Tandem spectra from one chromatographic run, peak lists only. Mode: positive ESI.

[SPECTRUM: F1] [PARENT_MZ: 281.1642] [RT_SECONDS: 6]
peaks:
121.0289	37
122.0344	31
123.0331	27
149.0231	601
150.0264	854
151.0280	1000
205.0826	36
206.0898	87
207.0922	185
281.1662	265

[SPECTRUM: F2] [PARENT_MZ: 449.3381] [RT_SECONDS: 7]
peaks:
59.0626	370
88.1093	10
128.9484	14
171.0556	11
171.0638	22
171.1471	49
238.9415	13
238.9612	13
284.9792	76
301.1440	21
342.9377	8
342.9965	15
344.8824	46
344.9047	15
344.9244	11
346.9655	15
388.8991	51
389.2548	41
391.9955	24
404.9629	75
405.0278	33
432.2510	34
449.3425	1000

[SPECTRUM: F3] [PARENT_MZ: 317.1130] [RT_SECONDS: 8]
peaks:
55.0576	7
57.0734	12
58.0695	17
59.0617	42
86.0967	60
86.1078	15
88.1133	15
98.9755	26
112.9317	14
128.9561	28
170.1236	8
190.9034	13
196.9590	14
214.9507	24
216.9450	14
226.9735	19
246.2245	35
256.9631	355
258.2486	15
263.2386	10
272.1079	21
274.1103	32
282.2588	22
298.8894	11
300.2139	17
300.2476	11
317.1147	1000

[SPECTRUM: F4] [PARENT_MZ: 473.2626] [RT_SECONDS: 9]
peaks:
59.0628	187
88.1124	30
119.0880	6
195.0768	8
220.9254	13
256.9720	19
301.1520	5
410.9004	54
412.8984	18
413.2613	12
428.9809	18
454.8599	6
473.2631	1000

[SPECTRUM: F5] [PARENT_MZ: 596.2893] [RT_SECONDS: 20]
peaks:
111.0422	34
155.0650	171
173.0758	355
199.0951	22
217.1006	489
235.1094	49
309.1263	28
327.1297	45
345.1437	205
363.1479	25
389.1698	294
433.1942	725
451.2019	182
543.2446	37
561.2372	1000
579.2453	393

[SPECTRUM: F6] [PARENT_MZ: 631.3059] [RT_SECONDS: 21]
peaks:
111.0433	35
155.0697	167
173.0808	192
217.1055	364
261.1370	45
299.1421	191
316.1465	42
325.1144	56
327.1436	42
331.1336	37
345.1481	172
389.1772	170
424.2018	44
426.1747	33
433.2042	285
477.2377	107
512.1924	34
513.2092	154
527.7532	59
531.2232	47
549.7705	27
558.7734	32
561.2584	39
571.2122	28
585.2324	168
589.2225	37
595.2200	36
599.2454	85
604.7776	26
605.2860	71
613.2295	248
613.7997	90
614.2935	34
622.8007	99
623.2906	33
631.3067	1000

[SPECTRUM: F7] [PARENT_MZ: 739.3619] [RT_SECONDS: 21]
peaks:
155.0698	75
173.0795	78
217.1055	129
310.9321	96
312.9291	58
360.9732	49
361.9353	58
362.9752	87
363.9339	293
365.9312	244
366.8918	65
367.9303	49
389.1794	87
415.9767	64
416.9382	117
418.9334	103
420.9302	55
433.2036	174
469.9456	84
471.9387	149
473.9366	67
522.9537	89
523.9778	51
524.9426	220
525.9773	54
526.9395	135
552.0586	61
561.2524	53
577.9449	86
579.9402	73
605.2876	68
607.0633	60
632.9482	62
649.3043	112
685.9627	62
739.3594	1000

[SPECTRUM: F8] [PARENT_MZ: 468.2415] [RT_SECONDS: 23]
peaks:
112.8955	1000
114.8929	754
136.9386	169
138.9374	183
155.0706	94
173.0811	100
186.8293	101
217.1032	204
220.9465	101
244.7879	188
246.7815	187
260.7612	387
262.7573	378
270.8279	196
272.8266	286
286.8070	99
288.8002	214
292.8720	214
294.8723	534
296.8673	236
302.9493	197
303.9489	233
310.8461	248
312.8393	112
318.7218	271
320.7151	419
334.6945	309
336.6898	889
369.9558	105
370.0197	102
370.8024	139
389.1835	95
394.6560	92
415.3106	122
433.2070	221
451.2191	245

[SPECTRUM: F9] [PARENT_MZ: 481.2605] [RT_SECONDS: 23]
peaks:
112.8951	21
136.9396	1000
202.9688	78
218.9428	769
234.9155	231
284.9722	82
300.9463	735
316.9205	848
382.9494	164
398.9239	134

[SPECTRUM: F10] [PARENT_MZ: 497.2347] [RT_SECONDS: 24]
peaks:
136.9396	356
218.9426	266
234.9169	188
300.9461	119
316.9200	369
317.9240	10
332.8936	81
398.9232	134
414.8971	29
497.2351	1000

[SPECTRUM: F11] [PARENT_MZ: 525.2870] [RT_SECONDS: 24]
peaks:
112.8951	873
114.8922	1000
136.9390	627
166.9500	237
202.9674	165
218.9432	275
234.9178	385
262.9218	527
263.0407	251
268.8306	558
270.8281	667
278.8989	820
292.8767	982
294.8727	358
300.9441	305
307.0167	242
308.8474	163
316.9214	264
332.8998	316
344.9710	233
345.0246	294
360.9600	169
361.0773	167
361.1857	239
368.8591	260
370.0270	164
390.8590	164
426.7682	503
426.9826	208
427.0670	239
427.1248	182
442.7236	190
442.8989	544
443.9047	698
464.9989	352
488.9088	167

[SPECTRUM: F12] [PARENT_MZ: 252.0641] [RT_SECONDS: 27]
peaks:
57.0697	15
69.0704	11
101.0612	58
109.9178	62
112.9017	14
153.0519	25
157.1032	25
170.0947	35
175.1062	18
179.1011	62
210.1202	105
211.0698	48
211.1426	10
217.0936	20
217.1107	29
217.1352	39
235.1686	462
252.0647	1000

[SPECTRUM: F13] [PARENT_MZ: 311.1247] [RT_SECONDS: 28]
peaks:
94.9289	23
107.0867	13
111.0453	10
112.8961	102
114.8928	383
135.0800	32
136.9394	87
138.9395	27
168.8594	8
176.8741	18
191.1069	18
209.1161	93
210.8735	28
212.8463	22
212.8698	101
212.9738	47
213.1480	14
221.1164	10
229.0607	11
229.0817	9
229.1332	22
234.9203	15
236.9207	18
237.1119	87
251.0805	10
251.1275	31
255.1258	33
265.2197	23
266.8379	15
266.8466	16
275.1945	9
293.1511	26
293.2115	53
294.2021	42
311.1270	1000

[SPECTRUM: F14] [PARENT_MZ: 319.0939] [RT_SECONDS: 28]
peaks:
94.9291	27
112.8953	8
122.9255	8
136.9396	155
138.9379	231
138.9940	8
160.9003	12
176.8764	11
176.9307	7
218.9427	69
220.8989	18
220.9400	116
221.0001	6
221.0334	22
233.0347	16
234.9187	17
236.9151	78
237.0807	5
244.7820	6
274.9091	49
319.0962	1000

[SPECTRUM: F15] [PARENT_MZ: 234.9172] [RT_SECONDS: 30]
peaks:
136.9399	1000
179.1042	28
234.9171	308

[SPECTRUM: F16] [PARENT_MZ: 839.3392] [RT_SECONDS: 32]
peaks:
425.1353	484
453.1659	1000
839.3372	141

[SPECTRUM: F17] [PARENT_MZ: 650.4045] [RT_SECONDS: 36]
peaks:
119.0863	34
219.1741	483
415.2087	112
453.1673	38
454.1728	108
650.4033	1000

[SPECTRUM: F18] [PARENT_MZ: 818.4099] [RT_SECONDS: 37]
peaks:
119.0860	88
135.0803	22
281.1364	48
387.1792	266
404.2051	190
415.2102	1000
432.2383	614
818.4085	441

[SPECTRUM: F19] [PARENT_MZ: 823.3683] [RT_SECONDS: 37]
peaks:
409.1644	223
437.1933	1000
453.1700	95
823.3623	449

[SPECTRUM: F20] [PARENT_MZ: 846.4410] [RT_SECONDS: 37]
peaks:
119.0864	124
135.0810	43
281.1389	101
295.1181	29
397.2010	33
415.2102	1000
432.2371	508
846.4387	206

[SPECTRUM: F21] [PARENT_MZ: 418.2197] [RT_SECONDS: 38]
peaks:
91.0555	9
105.0691	14
108.0875	9
119.0571	9
119.0857	372
120.0886	331
121.0931	83
122.0991	17
134.0713	11
135.0777	35
136.0874	13
137.0836	15
137.0936	13
235.1565	9
249.1094	9
267.1232	12
283.1453	14
377.1303	17
383.1568	29
383.2506	17
400.2148	14
401.1859	9
401.2128	17
401.2556	23
418.2221	1000

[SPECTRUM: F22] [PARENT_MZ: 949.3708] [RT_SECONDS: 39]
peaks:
437.1952	27
453.1662	1000
475.1488	37
535.1668	368
867.3678	54
889.3479	138
949.3708	351

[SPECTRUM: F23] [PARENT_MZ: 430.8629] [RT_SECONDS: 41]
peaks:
97.0649	26
105.0707	36
119.0862	103
120.0886	46
121.0649	26
133.0651	1000
133.1017	22
134.0715	60
135.0830	54
136.0851	27
145.0985	29
151.0778	60
177.1315	26
211.1552	32
245.1142	21
263.1288	43
264.1285	53
269.1850	37
279.1234	233
280.1271	126
297.1331	806
299.2328	27
349.2910	25
367.2984	58
377.2844	86
395.2944	357
396.1893	80
413.1853	25
413.3056	192
414.2003	285
415.2136	202

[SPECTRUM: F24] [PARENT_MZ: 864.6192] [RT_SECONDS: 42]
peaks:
119.0857	71
281.1469	68
297.1403	35
298.1320	116
368.0000	39
415.2134	261
415.2246	101
416.1976	34
416.2183	164
416.2422	44
417.2122	55
417.2355	38
431.2158	42
432.2258	84
432.2394	63
432.2613	63
433.2141	21
433.2396	108
434.2373	87
434.2561	31
437.1905	172
437.2200	32
448.2631	43
449.2549	121
450.1590	96
450.1982	117
450.2328	78
450.2662	64
450.2990	32
451.1505	230
451.1826	64
451.2199	103
451.7392	43
453.1661	1000
454.1651	252
802.9539	57

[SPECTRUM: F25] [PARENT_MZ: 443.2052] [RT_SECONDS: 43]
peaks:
59.0618	29
117.0707	11
119.0861	332
133.0632	10
149.0974	31
155.0432	8
211.0589	7
278.9617	18
279.2402	8
323.2252	12
360.9519	33
383.0877	10
383.2576	13
389.3132	29
390.3127	36
397.3342	10
407.3033	45
407.3575	13
408.2603	53
408.3148	33
425.2442	10
425.3213	42
426.3047	23
443.2115	1000

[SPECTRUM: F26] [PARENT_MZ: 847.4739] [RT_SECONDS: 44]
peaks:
119.0858	142
120.0890	35
135.0809	38
281.1382	76
282.1407	37
415.2111	1000
416.2153	990
432.2379	439
433.2421	450

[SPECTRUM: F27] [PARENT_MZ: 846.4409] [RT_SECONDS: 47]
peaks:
119.0863	84
135.0806	23
281.1385	67
415.2115	1000
432.2381	323
846.4406	176

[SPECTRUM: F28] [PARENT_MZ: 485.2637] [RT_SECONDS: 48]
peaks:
59.0610	24
71.0616	1000
88.0764	22
88.1123	221
89.1128	30
89.1204	30
203.1416	22
279.2325	79
281.2411	47
283.1734	59
291.2283	92
299.2504	23
389.3226	26
390.3436	50
396.3349	68
403.3557	56
404.3615	164
404.3851	23
413.3419	93
414.3417	186
417.2067	48
431.3504	93
432.3534	280
432.3782	36
441.3356	27
449.3613	100
450.3099	33
450.3624	504
467.3222	40
467.3566	62
467.3770	145
468.3363	28
468.3741	266

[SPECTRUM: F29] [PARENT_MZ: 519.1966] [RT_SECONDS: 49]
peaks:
119.0859	23
416.2164	99
437.1912	1000
453.1620	24
459.1721	209
502.2824	65
519.1963	258

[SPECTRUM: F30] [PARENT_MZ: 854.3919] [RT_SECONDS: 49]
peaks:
437.1919	493
438.1951	1000
439.1992	914
440.1999	510
454.1772	30
455.1673	28
456.1689	21
854.3999	988

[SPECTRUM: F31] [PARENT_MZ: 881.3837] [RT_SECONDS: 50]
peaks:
453.1659	208
467.1824	1000
881.3859	286

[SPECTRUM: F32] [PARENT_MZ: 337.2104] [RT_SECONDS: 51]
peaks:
59.0626	1000
59.0847	32
105.0749	42
133.0653	145
149.0942	30
154.9282	31
216.9517	36
235.1781	63
295.2213	28
301.2196	29
302.2216	93
305.2405	58
319.1974	66
319.2539	44
319.2688	103
320.2986	29

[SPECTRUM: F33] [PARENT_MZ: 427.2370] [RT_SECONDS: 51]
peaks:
59.0630	218
119.0865	12
283.1671	10
292.1953	7
363.3253	19
373.2981	6
391.3263	25
409.3009	6
409.3345	9
410.3205	39
427.2335	1000

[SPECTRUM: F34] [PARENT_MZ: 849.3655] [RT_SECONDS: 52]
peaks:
415.2096	27
416.2120	47
417.2178	55
418.2188	26
434.2379	23
435.1577	1000
437.1929	193
453.1654	182
849.3675	331

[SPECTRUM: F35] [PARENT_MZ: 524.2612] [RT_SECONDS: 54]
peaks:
331.1311	92
377.0933	46
387.1921	69
395.1031	164
433.1536	68
450.1515	24
451.1635	1000
507.2294	84
507.3658	31
524.2590	240

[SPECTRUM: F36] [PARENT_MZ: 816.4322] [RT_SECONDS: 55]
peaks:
119.0863	65
133.0654	88
135.0801	28
235.1331	39
251.1271	477
281.1348	57
281.1432	24
385.2018	362
397.1982	46
402.2283	325
415.2102	1000
419.1808	49
432.2397	421
439.2473	56
454.1734	25
474.2821	55
816.4301	608

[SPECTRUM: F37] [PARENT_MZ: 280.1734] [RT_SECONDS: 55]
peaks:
121.0289	54
122.0315	38
149.0234	1000
150.0265	979
205.0865	66
206.0896	152

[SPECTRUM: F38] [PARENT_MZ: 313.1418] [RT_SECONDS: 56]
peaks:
65.0405	27
91.0553	746
121.0277	24
149.0232	1000
205.0845	295
239.0675	37
281.2157	20
296.2226	23
313.1457	430

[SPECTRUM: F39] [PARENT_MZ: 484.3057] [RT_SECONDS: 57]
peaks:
88.0770	12
88.1129	302
100.1146	9
269.2262	7
273.2602	9
277.2136	9
279.2339	9
291.2306	8
315.2704	7
317.2449	12
327.2023	17
331.2659	7
333.2670	7
367.3439	7
371.3277	8
385.3589	7
387.3217	9
389.3397	44
395.3322	24
403.3563	172
413.3396	155
421.3742	14
431.3501	318
449.3634	242
466.3794	7
467.3711	292
482.7657	12
484.3036	1000

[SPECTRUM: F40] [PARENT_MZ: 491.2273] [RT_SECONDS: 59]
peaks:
59.0631	137
120.0976	9
145.0997	6
146.9840	21
184.0653	20
249.1920	23
271.1645	8
286.2552	16
319.2607	20
333.2741	12
341.2549	6
353.2280	9
360.2644	6
365.1418	9
379.2364	6
387.2659	13
389.2794	6
403.3607	27
409.1937	13
427.3458	35
428.3565	7
431.2065	7
431.2314	10
431.2680	17
432.2172	131
437.3286	10
437.3561	47
455.3431	13
455.3597	7
456.2466	14
473.2472	10
473.3673	123
473.3983	7
474.2932	14
491.2316	1000

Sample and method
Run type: pooled QC
Method: reversed-phase LC-MS QTOF positive mode
Project: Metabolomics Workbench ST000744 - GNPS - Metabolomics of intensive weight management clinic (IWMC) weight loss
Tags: Metabolomics Workbench, ST000744, MS analysis
